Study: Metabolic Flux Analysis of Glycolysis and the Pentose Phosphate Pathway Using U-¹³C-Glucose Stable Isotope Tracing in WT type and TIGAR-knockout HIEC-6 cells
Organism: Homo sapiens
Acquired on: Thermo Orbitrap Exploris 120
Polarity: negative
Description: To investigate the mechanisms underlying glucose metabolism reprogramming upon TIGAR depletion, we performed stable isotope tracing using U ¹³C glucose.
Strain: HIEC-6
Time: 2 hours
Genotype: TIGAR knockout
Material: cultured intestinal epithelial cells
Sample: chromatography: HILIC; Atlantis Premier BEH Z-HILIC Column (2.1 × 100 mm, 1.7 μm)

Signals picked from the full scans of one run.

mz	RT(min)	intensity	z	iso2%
317.139	0.37	2.1e5	-	-
143.108	0.37	2.0e5	-	-
341.270	0.38	5.6e5	1	-
890.592	0.38	5.3e5	1	-
561.487	0.38	5.2e5	1	-
450.359	0.38	4.6e5	-	-
289.087	0.38	4.3e5	-	-
353.200	0.38	4.1e5	-	-
224.032	0.38	4.1e5	-	-
869.610	0.38	3.6e5	-	-
432.193	0.38	3.5e5	-	-
559.471	0.38	2.9e5	-	-
850.596	0.38	2.6e5	-	-
397.226	0.38	2.4e5	-	-
851.600	0.38	2.4e5	-	-
85.029	0.38	2.1e5	-	-
826.596	0.38	2.0e5	-	-
308.268	0.38	1.9e5	-	-
840.576	0.38	1.5e6	1	-
155.027	0.38	1.5e6	-	-
864.576	0.38	1.1e6	1	-
201.071	0.38	8.2e5	1	29
830.592	0.38	5.8e5	-	-
295.264	0.38	5.3e5	-	-
157.024	0.38	5.3e5	-	-
373.045	0.38	4.0e5	-	-
298.130	0.38	3.8e5	-	-
85.004	0.38	3.3e5	-	-
355.158	0.38	2.8e5	-	-
328.183	0.38	2.8e5	-	-
670.441	0.38	2.7e5	-	-
824.581	0.38	2.5e5	1	-
295.296	0.38	2.3e5	-	-
461.294	0.38	2.3e5	-	-
746.534	0.38	2.0e5	-	-
361.236	0.38	1.9e5	-	-
291.233	0.38	1.8e5	-	-
393.172	0.38	1.8e5	-	-
844.607	0.38	1.9e6	1	21
203.087	0.38	1.9e6	-	-
277.217	0.38	8.6e5	1	-
838.560	0.38	7.7e5	1	-
309.175	0.38	6.0e5	-	-
747.516	0.38	4.4e5	-	-
431.195	0.38	4.4e5	-	-
892.607	0.38	4.1e5	1	-
796.549	0.38	3.4e5	1	-
381.241	0.38	3.2e5	-	-
748.549	0.38	3.2e5	-	-
166.051	0.38	3.1e5	-	-
409.236	0.38	3.0e5	-	-
422.328	0.38	2.6e5	-	-
323.220	0.38	2.5e5	-	-
212.075	0.38	2.3e5	-	-
183.012	0.38	1.8e5	-	-
249.150	0.39	1.8e6	1	-
770.534	0.39	1.4e6	1	24
370.278	0.39	8.5e5	1	26
184.984	0.39	8.2e5	-	-
814.561	0.39	7.6e5	1	-
788.523	0.39	7.3e5	1	-
533.455	0.39	6.3e5	1	-
794.532	0.39	4.9e5	1	-
149.061	0.39	4.6e5	-	-
802.560	0.39	4.1e5	-	-
836.545	0.39	3.7e5	-	-
774.545	0.39	3.2e5	1	-
419.239	0.39	3.0e5	-	-
862.561	0.39	2.7e5	-	-
299.202	0.39	1.7e6	1	-
251.202	0.39	9.9e5	1	-
842.592	0.39	9.0e5	1	-
804.576	0.39	5.3e5	1	-
356.263	0.39	4.8e5	-	-
193.087	0.39	4.4e5	-	-
335.221	0.39	4.2e5	-	-
786.529	0.39	3.6e5	-	-
149.010	0.39	3.3e5	-	-
343.251	0.39	3.3e5	-	-
720.497	0.39	3.1e5	-	-
831.595	0.39	2.8e5	-	-
345.243	0.39	2.1e5	-	-
736.513	0.39	1.8e5	-	-
305.240	0.39	1.7e5	-	-
788.545	0.40	1.3e6	1	18
748.528	0.40	7.5e5	1	-
165.041	0.40	6.8e5	-	-
746.513	0.40	6.2e5	-	-
299.026	0.40	6.0e5	-	-
764.524	0.40	5.4e5	1	-
357.150	0.40	3.6e5	-	-
697.392	0.40	2.5e5	-	-
152.035	0.40	2.5e5	-	-
607.112	0.40	1.7e5	-	-
762.529	0.40	6.7e5	-	-
768.518	0.40	4.7e5	1	-
112.986	0.40	3.5e5	-	-
812.545	0.40	2.8e5	-	-
343.228	0.40	2.1e5	-	-
257.140	0.40	2.0e5	-	-
